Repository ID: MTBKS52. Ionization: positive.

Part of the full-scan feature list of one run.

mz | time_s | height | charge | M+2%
100.510 | 850 | 6.9e1 | - | -
140.997 | 850 | 5.7e1 | - | -
137.970 | 850 | 1.7e1 | - | -
285.907 | 850 | 1.1e1 | - | -
282.915 | 851 | 1.8e1 | - | -
101.510 | 852 | 1.2e1 | - | -
113.971 | 853 | 2.0e1 | - | -
470.471 | 853 | 1.4e1 | - | -
115.970 | 853 | 1.3e1 | - | -
654.589 | 853 | 7.1e0 | - | -
443.340 | 853 | 3.0e1 | - | -
114.013 | 854 | 1.5e1 | - | -
733.464 | 855 | 6.7e1 | - | -
711.466 | 855 | 3.8e1 | - | -
145.954 | 855 | 3.6e1 | - | -
142.989 | 855 | 2.4e1 | - | -
456.461 | 855 | 1.4e1 | - | -
140.955 | 855 | 1.2e1 | - | -
113.516 | 856 | 1.2e1 | - | -
522.501 | 857 | 2.3e1 | - | -
113.018 | 858 | 4.7e1 | - | -
154.965 | 858 | 3.4e1 | - | -
282.908 | 858 | 1.9e1 | - | -
502.472 | 858 | 1.2e1 | - | -
578.547 | 859 | 1.9e1 | - | -
540.502 | 859 | 1.7e1 | - | -
588.517 | 859 | 1.4e1 | - | -
580.582 | 859 | 3.0e1 | - | -
564.518 | 859 | 2.3e1 | - | -
576.606 | 860 | 1.2e1 | - | -
183.956 | 860 | 1.2e1 | - | -
311.232 | 860 | 9.2e0 | - | -
112.520 | 860 | 5.4e1 | - | -
153.955 | 860 | 1.6e1 | - | -
399.304 | 861 | 4.5e1 | - | -
604.582 | 861 | 3.0e1 | - | -
524.499 | 861 | 2.4e1 | - | -
443.327 | 862 | 3.6e1 | - | -
616.612 | 863 | 2.6e1 | - | -
146.976 | 863 | 1.1e1 | - | -
